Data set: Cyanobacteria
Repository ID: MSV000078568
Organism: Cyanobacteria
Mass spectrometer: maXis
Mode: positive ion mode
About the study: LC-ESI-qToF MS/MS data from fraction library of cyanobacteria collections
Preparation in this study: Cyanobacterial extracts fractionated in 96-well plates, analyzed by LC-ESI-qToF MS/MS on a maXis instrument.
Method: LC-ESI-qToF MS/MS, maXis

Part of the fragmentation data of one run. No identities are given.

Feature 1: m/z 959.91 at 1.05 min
high [>50%]: m/z 959.97
low [<10%]: m/z 187.07 293.22 547.47 649.91 732.39 737.75 746.35 775.87 817.11 829.69 830.24 836.29 841.57 847.75 854.32 868.62 960.15

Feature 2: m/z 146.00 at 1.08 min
high [>50%]: m/z 97.99 116.01 123.99 146.12
mid [10-50%]: m/z 90.48 99.49 104.98 105.98 107.00 107.48 108.49 114.99 116.51 122.99 125.01 133.00 134.92 146.00

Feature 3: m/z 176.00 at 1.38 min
high [>50%]: m/z 107.00 116.01
mid [10-50%]: m/z 90.48 97.99 99.49 100.49 101.00 108.00 108.50 108.99 109.49 117.50 125.01 129.49 137.00 138.00 139.50 146.01

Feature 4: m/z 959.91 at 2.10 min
high [>50%]: m/z 959.97
low [<10%]: m/z 184.10 442.29 565.96 822.74 823.50 836.14 839.67 842.75 851.25 869.19 870.32 882.81 886.74 902.26 941.47 949.95 959.78

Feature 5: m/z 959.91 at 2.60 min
high [>50%]: m/z 959.97
low [<10%]: m/z 226.94 318.91 329.25 345.16 376.10 409.84 442.86 490.89 496.82 647.78 692.66 752.33 827.89 835.62 842.63 885.21 895.70

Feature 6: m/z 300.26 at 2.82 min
high [>50%]: m/z 300.28
low [<10%]: m/z 105.95 140.14 141.15 152.62 180.99 197.97 201.91 209.16 225.47 233.51 249.95 261.19 263.74 291.76 300.16 300.23 300.37

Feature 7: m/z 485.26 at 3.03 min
high [>50%]: m/z 413.26 448.30 470.29 485.29
mid [10-50%]: m/z 155.56 225.89 259.10 259.13 295.25 310.26 319.26 337.00 352.95 356.06 365.15 452.02 452.30 466.31

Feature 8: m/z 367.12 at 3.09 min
high [>50%]: m/z 367.14
mid [10-50%]: m/z 365.20 367.22
low [<10%]: m/z 112.16 163.10 171.53 204.05 211.13 219.11 224.50 230.95 232.93 234.14 250.81 257.20 299.58 365.13 366.95

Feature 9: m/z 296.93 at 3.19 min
high [>50%]: m/z 139.02 296.94
mid [10-50%]: m/z 137.14 140.03 140.92 214.92 220.94 239.24 263.15 295.15 295.23 297.07 297.17
low [<10%]: m/z 92.06 118.06 158.97 241.11 260.13

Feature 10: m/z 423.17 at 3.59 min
high [>50%]: m/z 423.20
mid [10-50%]: m/z 288.92
low [<10%]: m/z 57.09 62.09 64.77 211.98 272.57 304.41 310.20 313.21 323.25 343.98 353.24 355.18 360.87 387.21 390.25 420.12

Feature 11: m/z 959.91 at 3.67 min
high [>50%]: m/z 959.97
mid [10-50%]: m/z 896.99
low [<10%]: m/z 128.96 243.94 302.17 405.27 561.82 766.20 786.75 817.20 823.75 823.87 830.16 835.68 873.87 885.71 908.88 911.26

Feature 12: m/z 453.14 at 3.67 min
high [>50%]: m/z 453.16
mid [10-50%]: m/z 301.58 351.14 437.24 451.11
low [<10%]: m/z 179.04 240.87 257.91 284.10 323.23 333.20 356.14 361.19 377.15 390.99 406.90 450.42 453.25

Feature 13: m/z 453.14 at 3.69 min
high [>50%]: m/z 453.17
low [<10%]: m/z 149.05 176.62 197.86 203.12 241.93 250.94 272.98 279.02 313.20 326.90 350.94 380.15 394.00 413.27 436.24 451.11 453.31

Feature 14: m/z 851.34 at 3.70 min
high [>50%]: m/z 437.19
mid [10-50%]: m/z 438.20 439.20
low [<10%]: m/z 253.00 256.95 270.91 303.63 376.21 399.23 435.45 440.08 440.20 667.72 694.05 767.72 779.78 809.37 851.38

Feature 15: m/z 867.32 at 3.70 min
high [>50%]: m/z 453.17
mid [10-50%]: m/z 438.20 454.17 455.16
low [<10%]: m/z 119.23 162.06 191.16 212.06 222.87 296.10 327.91 424.19 430.93 437.19 456.16 467.01 636.81 741.78

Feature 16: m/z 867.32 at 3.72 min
high [>50%]: m/z 453.17
mid [10-50%]: m/z 437.19 454.17 455.17
low [<10%]: m/z 253.00 266.45 345.82 351.75 375.82 377.18 412.01 419.34 438.19 451.39 452.02 453.23 455.09 456.16

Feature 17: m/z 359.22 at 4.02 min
high [>50%]: m/z 359.24
mid [10-50%]: m/z 196.11 216.95 220.94 282.90 288.93 357.20
low [<10%]: m/z 108.07 133.06 145.10 213.55 214.92 221.94 279.06 297.12 315.08 316.32 328.21

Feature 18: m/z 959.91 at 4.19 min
high [>50%]: m/z 959.97
low [<10%]: m/z 298.90 329.24 574.15 670.76 732.88 763.19 789.75 803.62 810.85 817.79 821.22 836.68 838.86 868.63 881.86 883.68 896.33

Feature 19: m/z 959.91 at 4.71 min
high [>50%]: m/z 959.96
mid [10-50%]: m/z 77.48 832.74
low [<10%]: m/z 73.09 158.96 409.19 441.42 687.76 764.88 811.23 817.02 830.26 843.15 863.65 869.21 879.16 879.42 917.73

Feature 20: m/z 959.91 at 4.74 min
high [>50%]: m/z 959.96
low [<10%]: m/z 165.08 258.90 396.08 707.85 822.24 826.16 845.40 856.67 860.66 874.00 874.34 883.32 893.27 909.34 918.31 927.95 935.98

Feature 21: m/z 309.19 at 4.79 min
high [>50%]: m/z 149.09 309.20
mid [10-50%]: m/z 166.10 167.10 195.10 207.10 235.13 291.19 292.23 309.13
low [<10%]: m/z 56.05 150.10 213.00 236.14 249.20 272.70 288.19 292.20

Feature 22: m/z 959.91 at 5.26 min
high [>50%]: m/z 959.96
mid [10-50%]: m/z 579.53 875.84
low [<10%]: m/z 294.94 377.15 385.20 409.10 534.88 663.71 704.36 724.52 757.82 775.79 802.34 820.37 874.87 884.82 894.42

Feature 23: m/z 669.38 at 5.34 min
high [>50%]: m/z 669.42
low [<10%]: m/z 135.05 158.97 226.95 291.19 376.09 391.91 462.88 487.15 510.89 515.97 518.83 523.10 591.83 639.47 653.40 666.46 669.70

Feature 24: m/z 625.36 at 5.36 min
high [>50%]: m/z 625.39
low [<10%]: m/z 89.10 287.97 293.22 331.15 383.97 399.95 410.91 418.90 442.81 472.22 473.97 489.12 512.83 516.11 523.89 623.31 625.75

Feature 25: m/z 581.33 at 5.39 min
high [>50%]: m/z 581.36
low [<10%]: m/z 222.12 226.96 228.12 355.98 366.34 414.38 416.85 430.19 432.63 454.86 457.86 475.49 493.17 519.12 542.27 561.41 581.16

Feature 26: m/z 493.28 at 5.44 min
high [>50%]: m/z 493.32
mid [10-50%]: m/z 288.92
low [<10%]: m/z 112.05 158.98 202.98 257.12 270.45 282.91 292.88 298.49 337.18 348.70 383.15 425.14 438.29 451.48 461.47 491.27

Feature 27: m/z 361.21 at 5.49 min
high [>50%]: m/z 361.24
mid [10-50%]: m/z 54.94
low [<10%]: m/z 151.00 158.97 206.09 226.95 269.15 289.40 300.92 305.17 318.22 338.93 358.76 359.21 361.16

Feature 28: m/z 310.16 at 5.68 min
high [>50%]: m/z 310.18
low [<10%]: m/z 54.69 67.18 100.92 158.96 195.14 230.50 235.14 242.93 243.99 248.97 264.18 267.10 267.18 277.22 281.08 302.96 308.17

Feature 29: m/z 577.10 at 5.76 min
high [>50%]: m/z 577.14
mid [10-50%]: m/z 149.02 385.09
low [<10%]: m/z 145.81 177.06 187.08 193.05 248.90 265.19 325.07 402.51 496.86 497.15 506.18 525.95 526.06 576.71 577.39

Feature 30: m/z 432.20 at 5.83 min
high [>50%]: m/z 432.23
low [<10%]: m/z 131.07 136.98 140.07 173.46 226.95 306.43 312.20 323.62 357.18 366.67 371.19 393.09 411.18 429.28 430.25 432.34 432.38
